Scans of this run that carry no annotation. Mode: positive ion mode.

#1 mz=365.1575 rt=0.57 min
166.0476 (4), 183.0636 (5), 207.0580 (4), 237.1862 (3), 247.0753 (3), 312.9669 (3), 321.1210 (4), 322.9493 (3), 331.0173 (3), 336.1966 (3), 339.2165 (3), 360.2920 (3), 363.1610 (15), 365.1558 (100)

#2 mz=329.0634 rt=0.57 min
89.0588 (21), 132.0818 (10), 133.0846 (20), 166.0872 (18), 177.1122 (10), 178.0849 (13), 264.1239 (19), 282.1360 (10), 292.1170 (21), 310.1283 (100), 311.1295 (18), 312.1358 (7), 327.1990 (8), 329.0627 (58)

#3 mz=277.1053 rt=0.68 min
122.0604 (8), 132.0980 (13), 145.0737 (11), 161.0689 (8), 171.1387 (11), 177.0102 (7), 214.1423 (12), 242.1404 (12), 248.1463 (13), 258.1361 (20), 260.1476 (97), 262.1339 (9), 275.1007 (15), 277.1028 (100)

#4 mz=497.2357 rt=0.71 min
114.0872 (4), 151.0873 (4), 166.0860 (6), 185.0922 (5), 215.1078 (5), 277.0916 (4), 310.0551 (4), 314.1127 (4), 348.9488 (4), 364.0858 (5), 392.1374 (4), 479.1987 (3), 495.1804 (4), 497.2341 (100)

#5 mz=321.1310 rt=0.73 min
118.0844 (9), 166.0829 (11), 168.9957 (10), 171.0945 (13), 174.0160 (10), 181.0208 (10), 186.0569 (10), 199.0897 (11), 222.0905 (10), 237.9911 (15), 261.1278 (9), 274.1499 (9), 319.1329 (92), 321.1309 (100)

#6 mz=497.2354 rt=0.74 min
136.0781 (2), 170.0824 (2), 185.0794 (3), 286.0646 (3), 288.0519 (3), 290.1158 (2), 300.1141 (2), 302.0683 (2), 303.1667 (3), 355.2038 (5), 494.2171 (3), 495.2313 (11), 495.3048 (3), 497.2318 (100)

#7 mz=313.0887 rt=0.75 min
133.0864 (19), 172.0416 (12), 203.0960 (12), 217.0495 (11), 267.1050 (11), 276.0851 (15), 277.0933 (17), 293.1242 (11), 294.0958 (12), 294.1328 (23), 311.0790 (14), 311.1216 (20), 311.2126 (18), 313.0905 (100)

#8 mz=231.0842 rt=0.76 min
84.0799 (8), 86.0969 (11), 100.0758 (7), 114.0904 (6), 128.0715 (6), 143.0854 (7), 147.1163 (7), 148.0575 (7), 166.0546 (7), 194.0735 (5), 195.0704 (7), 213.1174 (7), 218.0751 (8), 231.0845 (100)

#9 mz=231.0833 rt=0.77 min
83.0510 (21), 111.0489 (16), 114.0917 (20), 125.0191 (13), 125.0599 (11), 134.9738 (11), 167.1375 (9), 177.0422 (15), 178.9887 (14), 182.0759 (13), 184.1681 (20), 195.1514 (9), 229.1591 (17), 231.0863 (100)

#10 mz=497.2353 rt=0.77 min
101.0589 (5), 143.0748 (4), 166.0796 (6), 181.0495 (4), 192.0896 (4), 206.9819 (4), 228.0185 (7), 284.1003 (5), 295.0816 (4), 312.9911 (5), 343.0251 (4), 363.1105 (4), 495.2415 (24), 497.2373 (100)

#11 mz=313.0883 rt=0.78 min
112.0776 (9), 118.0675 (10), 119.0907 (9), 138.0537 (8), 140.1325 (9), 192.9077 (8), 207.0594 (9), 213.0477 (10), 221.1436 (9), 249.2265 (10), 270.0782 (8), 294.1040 (8), 311.2169 (13), 313.0904 (100)

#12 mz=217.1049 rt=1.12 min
121.0639 (16), 131.9509 (9), 134.0245 (14), 152.1121 (4), 156.1000 (11), 163.0936 (8), 190.9569 (7), 193.9650 (9), 194.9416 (7), 200.0336 (4), 206.0193 (9), 217.1045 (100)

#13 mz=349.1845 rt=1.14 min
81.0344 (9), 84.0812 (18), 126.0586 (10), 138.1157 (14), 140.0557 (9), 147.1101 (11), 179.0817 (9), 201.1225 (11), 227.2024 (9), 256.0752 (10), 304.1462 (13), 332.9607 (9), 341.2510 (11), 349.1833 (100)

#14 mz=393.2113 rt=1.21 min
103.0538 (9), 119.0733 (7), 120.0714 (8), 121.0302 (8), 174.0500 (9), 215.0527 (8), 227.1960 (9), 248.0288 (9), 291.1266 (8), 301.0742 (11), 336.0406 (9), 347.2003 (24), 355.1904 (12), 393.2121 (100)

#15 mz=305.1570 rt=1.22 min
84.0825 (11), 86.0960 (8), 123.1134 (9), 127.0709 (7), 134.0275 (10), 138.0301 (7), 143.0950 (10), 201.0382 (8), 216.0640 (9), 233.0007 (7), 243.0297 (10), 285.2927 (10), 303.1456 (13), 305.1555 (100)

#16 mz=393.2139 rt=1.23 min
114.9953 (37), 149.0241 (100), 151.0487 (43), 164.1045 (36), 246.0303 (45), 250.1038 (35), 305.1184 (44), 323.2636 (35), 329.1774 (46), 345.1847 (39), 365.1942 (35), 366.1998 (38), 391.2071 (60), 393.2089 (83)

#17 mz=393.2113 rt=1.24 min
121.1006 (7), 136.0789 (11), 148.0796 (8), 149.0213 (38), 187.0632 (9), 225.1243 (9), 242.0784 (8), 246.1154 (10), 251.1064 (9), 269.0898 (8), 319.8402 (8), 333.0274 (9), 370.0532 (10), 393.2081 (100)

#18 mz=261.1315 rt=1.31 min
86.0972 (4), 93.0672 (4), 96.0429 (4), 125.0250 (4), 156.1018 (4), 195.0090 (4), 196.1317 (3), 204.0537 (4), 206.0708 (3), 207.0241 (5), 213.2588 (5), 241.2318 (4), 243.0860 (5), 261.1292 (100)

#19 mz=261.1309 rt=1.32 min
86.0954 (8), 87.0950 (6), 132.1013 (5), 150.9681 (4), 188.0226 (4), 189.1222 (5), 190.9585 (5), 216.0858 (6), 217.1623 (7), 219.0333 (8), 220.0492 (5), 225.0585 (4), 244.0876 (6), 261.1305 (100)

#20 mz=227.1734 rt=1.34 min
81.0674 (11), 86.0949 (5), 91.0549 (11), 114.0887 (100), 116.0687 (13), 117.9802 (6), 146.9606 (12), 166.9531 (5), 170.1004 (7), 171.1151 (12), 181.0953 (8), 182.0906 (7), 203.0014 (12), 211.0807 (16)

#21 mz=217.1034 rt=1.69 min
84.0789 (12), 89.0573 (12), 130.0790 (5), 140.9986 (10), 144.0775 (9), 152.1042 (7), 185.0471 (8), 190.0680 (9), 199.1120 (11), 201.1279 (9), 217.1054 (100)

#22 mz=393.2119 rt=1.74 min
110.8812 (72), 149.0242 (85), 159.0886 (62), 167.0358 (65), 192.9492 (58), 205.0946 (58), 225.0414 (80), 263.0309 (69), 309.1748 (97), 348.1928 (82), 349.1004 (60), 357.2005 (63), 365.1978 (100), 365.2389 (69)

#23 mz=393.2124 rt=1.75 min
149.0201 (21), 151.1090 (9), 167.0392 (9), 213.1984 (6), 234.1443 (8), 245.2287 (6), 315.1273 (8), 329.1243 (7), 338.8125 (6), 347.1878 (9), 348.1959 (7), 359.2755 (6), 388.2107 (7), 393.2099 (100)

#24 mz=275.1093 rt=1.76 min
74.9494 (7), 112.0738 (6), 116.0624 (6), 117.9985 (8), 163.1502 (6), 183.9305 (6), 184.9792 (8), 197.1055 (6), 211.0519 (6), 229.9918 (11), 233.0148 (9), 248.1597 (6), 249.0616 (7), 275.1111 (100)

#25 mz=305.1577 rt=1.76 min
113.0594 (6), 126.0538 (6), 146.0922 (5), 179.0221 (7), 193.0077 (5), 209.0398 (5), 235.0588 (6), 261.9545 (5), 270.2434 (7), 287.1620 (6), 303.1091 (10), 303.1573 (6), 303.2261 (7), 305.1581 (100)

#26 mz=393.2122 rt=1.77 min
121.0288 (12), 149.0247 (35), 174.9121 (11), 253.0423 (12), 287.0892 (13), 307.0226 (13), 309.1858 (20), 311.1219 (11), 327.1608 (11), 347.1759 (20), 356.3637 (13), 366.2127 (16), 368.1153 (13), 393.2086 (100)

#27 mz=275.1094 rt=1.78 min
166.0647 (12), 177.0142 (9), 177.1325 (12), 184.9586 (11), 193.0915 (15), 211.1180 (18), 215.0551 (11), 215.0794 (11), 228.9819 (8), 229.9345 (13), 234.9520 (10), 242.9659 (7), 256.1068 (8), 275.1113 (100)

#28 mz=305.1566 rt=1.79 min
97.0111 (6), 143.9879 (5), 151.0423 (5), 158.9312 (5), 174.0633 (5), 229.0375 (6), 263.9061 (7), 272.1079 (6), 276.9010 (5), 282.9084 (5), 286.2382 (6), 303.1729 (11), 303.2285 (5), 305.1575 (100)

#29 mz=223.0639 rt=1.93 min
79.0537 (36), 91.0539 (28), 97.0653 (29), 107.0508 (40), 111.0801 (28), 134.0123 (48), 135.0439 (33), 141.9553 (26), 149.0271 (28), 170.0309 (25), 170.9720 (24), 174.9788 (26), 185.0304 (27), 223.0614 (100)

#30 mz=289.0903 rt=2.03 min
120.9931 (12), 130.0896 (12), 141.0678 (10), 146.0804 (14), 170.9775 (12), 172.0940 (10), 179.9724 (11), 186.0590 (11), 217.1985 (13), 244.1958 (13), 270.1093 (11), 271.0653 (15), 283.3137 (10), 289.0869 (100)

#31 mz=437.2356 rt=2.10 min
95.0590 (7), 115.0416 (8), 116.0595 (5), 149.0211 (7), 180.0976 (6), 206.0630 (6), 211.2057 (6), 318.0144 (6), 350.0570 (7), 359.2740 (6), 377.1582 (6), 377.2363 (6), 435.2433 (11), 437.2375 (100)

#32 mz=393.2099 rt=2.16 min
84.0803 (2), 98.0989 (2), 149.0232 (2), 193.0915 (2), 227.2032 (3), 229.1524 (2), 248.1534 (3), 249.1627 (2), 307.1588 (2), 355.1786 (4), 373.1969 (3), 391.1649 (3), 391.2114 (2), 393.2084 (100)

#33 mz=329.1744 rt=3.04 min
95.0477 (17), 97.9918 (16), 119.0853 (16), 121.0609 (17), 131.0854 (25), 137.0573 (24), 149.1001 (21), 151.0765 (17), 161.0569 (18), 225.1255 (20), 257.0975 (17), 274.1856 (17), 316.1340 (17), 329.1766 (100)

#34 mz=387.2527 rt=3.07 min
131.0861 (78), 133.0932 (49), 147.0819 (54), 165.1285 (46), 183.1168 (49), 185.1347 (52), 199.1470 (58), 205.1333 (75), 273.0870 (52), 305.2237 (50), 323.2348 (100), 341.2397 (63), 353.2451 (58), 370.2446 (55)

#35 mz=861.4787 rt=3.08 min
119.0858 (6), 243.1375 (6), 349.1799 (6), 367.1911 (8), 371.2573 (8), 387.2501 (12), 388.2587 (16), 389.2672 (9), 405.2656 (20), 407.2777 (9), 439.2104 (8), 457.2195 (100), 458.2261 (47), 857.4773 (8)

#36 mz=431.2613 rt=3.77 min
81.0326 (1), 133.0646 (26), 134.0684 (2), 137.0446 (3), 151.0826 (1), 173.1308 (1), 181.1592 (1), 286.1938 (1), 287.1462 (1), 297.1324 (5), 413.3038 (1), 415.2616 (1), 429.2829 (16), 431.2620 (100)

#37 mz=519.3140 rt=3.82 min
128.0708 (1), 159.1137 (1), 171.1374 (1), 172.1429 (2), 185.1372 (1), 219.1380 (1), 283.2060 (1), 301.2205 (1), 375.1993 (1), 498.3116 (1), 499.3252 (1), 516.3314 (21), 517.3344 (11), 519.3149 (100)

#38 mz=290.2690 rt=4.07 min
88.0746 (8), 95.0487 (1), 95.0854 (1), 106.0877 (1), 118.0877 (2), 122.0761 (1), 131.0503 (1), 241.9592 (1), 242.2484 (32), 243.2540 (3), 271.2032 (1), 272.2555 (1), 288.2532 (2), 290.2694 (100)

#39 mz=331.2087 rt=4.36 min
81.0680 (30), 95.0843 (100), 96.0882 (8), 99.0810 (5), 107.0844 (8), 109.1019 (26), 136.1187 (5), 149.1329 (6), 151.1482 (41), 152.1497 (12), 207.1329 (4), 209.1880 (7), 211.1679 (10), 285.1854 (7)

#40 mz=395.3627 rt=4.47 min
81.0700 (2), 89.0588 (2), 95.0486 (2), 97.1005 (2), 163.1470 (2), 180.1717 (2), 197.2016 (29), 198.1850 (10), 199.1693 (56), 200.1717 (9), 377.3541 (12), 378.3573 (2), 393.2150 (2), 395.3639 (100)

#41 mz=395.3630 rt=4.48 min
79.0550 (2), 89.0584 (2), 95.0839 (4), 124.1117 (4), 138.1306 (2), 180.1781 (7), 197.2003 (41), 198.1874 (12), 199.1707 (23), 200.1714 (3), 377.3525 (9), 378.3554 (3), 393.2199 (3), 395.3633 (100)

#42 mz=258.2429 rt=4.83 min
86.0582 (2), 115.1230 (1), 212.2340 (1), 230.1933 (1), 230.2477 (40), 231.2524 (4), 240.2327 (17), 241.2333 (2), 258.2430 (100)

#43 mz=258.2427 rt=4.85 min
212.2338 (1), 230.2473 (44), 231.2513 (7), 240.2328 (14), 241.2330 (2), 258.2424 (100)

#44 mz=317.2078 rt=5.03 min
81.0717 (3), 91.0538 (4), 107.0656 (3), 109.0991 (2), 125.9620 (3), 161.1331 (3), 174.0800 (4), 254.2463 (13), 261.0524 (3), 295.7312 (3), 297.1187 (2), 298.3154 (3), 299.2824 (3), 317.2091 (100)

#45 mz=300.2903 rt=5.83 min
81.0687 (13), 85.1021 (7), 95.0840 (12), 97.1017 (13), 141.1255 (13), 221.2228 (7), 239.2329 (9), 253.2538 (9), 258.2818 (15), 282.2813 (12), 282.3155 (13), 283.2644 (35), 284.2645 (7), 300.2907 (100)

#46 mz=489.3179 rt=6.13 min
121.1007 (2), 137.0544 (2), 197.1155 (3), 233.2243 (4), 325.2731 (3), 353.2654 (4), 403.2104 (5), 404.2086 (3), 426.3158 (3), 433.2910 (2), 486.3159 (3), 487.3095 (7), 487.3585 (43), 489.3183 (100)

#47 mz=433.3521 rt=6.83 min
95.0845 (2), 98.9826 (3), 120.0800 (48), 121.0832 (12), 133.0859 (2), 166.0862 (37), 167.0892 (15), 168.0901 (2), 283.2627 (100), 284.2666 (19)

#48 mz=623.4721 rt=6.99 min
81.0701 (4), 89.0585 (8), 109.1003 (3), 133.0851 (7), 145.0999 (2), 177.1101 (3), 283.2626 (18), 297.2788 (100), 298.2800 (13), 339.2902 (3), 602.5226 (3), 620.5401 (3), 621.3610 (6), 621.8562 (3)

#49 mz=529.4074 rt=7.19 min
81.0692 (2), 89.0585 (2), 95.0834 (2), 109.0989 (1), 133.0850 (1), 185.0832 (2), 186.0850 (1), 289.2883 (5), 290.2916 (1), 311.2928 (9), 312.2979 (2), 349.3097 (1), 527.3551 (34), 529.4075 (100)

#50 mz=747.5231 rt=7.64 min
81.0293 (2), 133.0868 (2), 175.1356 (1), 177.1091 (1), 311.2971 (6), 312.2967 (6), 313.3059 (1), 369.3454 (1), 511.3744 (1), 571.4329 (1), 743.5743 (2), 744.5213 (1), 745.4723 (12), 747.5220 (100)

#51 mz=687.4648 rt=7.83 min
89.0583 (2), 133.0836 (3), 184.0715 (2), 311.2897 (5), 312.2993 (4), 597.4279 (5), 598.4337 (2), 667.5401 (1), 668.5422 (1), 684.4932 (2), 684.5534 (2), 685.4814 (2), 685.5791 (1), 687.4663 (100)

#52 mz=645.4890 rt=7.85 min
553.4098 (3), 643.4379 (100), 645.4905 (62)

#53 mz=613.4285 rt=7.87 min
95.0845 (1), 311.2955 (6), 312.2968 (2), 313.3023 (1), 329.1513 (1), 371.3662 (1), 610.4300 (1), 611.4291 (1), 611.9216 (1), 613.4280 (100)

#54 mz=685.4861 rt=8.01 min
89.0574 (1), 171.1363 (2), 177.1130 (1), 311.2942 (6), 312.2967 (3), 339.3264 (2), 429.0877 (1), 443.3828 (1), 457.2740 (1), 665.5179 (1), 682.5472 (2), 683.4832 (1), 683.5430 (1), 685.4858 (100)

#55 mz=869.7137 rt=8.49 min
87.0437 (2), 98.9835 (100), 116.9945 (9), 267.1721 (20), 268.1758 (4), 283.2638 (3), 311.2964 (4), 433.3505 (2), 435.3599 (28), 436.3625 (7)

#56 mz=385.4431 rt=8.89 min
81.0891 (3), 83.0692 (4), 83.1055 (3), 95.1074 (6), 97.0878 (34), 97.1242 (2), 107.1118 (3), 109.0913 (48), 123.1104 (9), 123.1459 (2), 135.1515 (2), 159.1554 (2), 367.4276 (5), 385.4419 (100)

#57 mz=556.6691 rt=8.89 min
81.0895 (5), 83.1068 (4), 95.1086 (6), 97.1258 (6), 121.1306 (4), 124.1175 (8), 268.3355 (5), 520.6368 (15), 521.6467 (4), 536.6385 (7), 538.6544 (100), 539.6560 (36), 540.6569 (7), 556.6693 (66)

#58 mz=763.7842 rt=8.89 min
115.1392 (4), 117.1180 (4), 175.1761 (3), 199.2191 (19), 200.2224 (2), 227.2570 (91), 228.2613 (10), 233.2311 (3), 255.2955 (100), 256.2985 (14), 283.3344 (20), 284.3382 (6), 760.7895 (2)

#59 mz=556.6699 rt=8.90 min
95.1090 (8), 97.1273 (6), 124.1176 (7), 286.3435 (5), 296.3300 (5), 520.6410 (9), 521.6434 (8), 536.6338 (6), 538.6537 (100), 539.6542 (25), 540.6630 (5), 554.5930 (4), 554.6622 (5), 556.6716 (60)

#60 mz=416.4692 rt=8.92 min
122.1014 (3), 123.1116 (7), 135.1151 (3), 137.0945 (2), 150.1049 (17), 151.1124 (87), 152.1181 (12), 164.1250 (2), 165.1341 (2), 177.1349 (6), 191.1537 (12), 205.1747 (5), 414.4880 (3), 416.4699 (100)

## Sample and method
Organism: Homo sapiens
MS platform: maXis
Preparation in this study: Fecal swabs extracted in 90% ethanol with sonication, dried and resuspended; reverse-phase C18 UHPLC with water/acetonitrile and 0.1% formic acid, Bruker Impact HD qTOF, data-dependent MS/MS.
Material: feces (swab extract)
Extract: 90% ethanol
Dataset: AMG 500 09202016
Tags: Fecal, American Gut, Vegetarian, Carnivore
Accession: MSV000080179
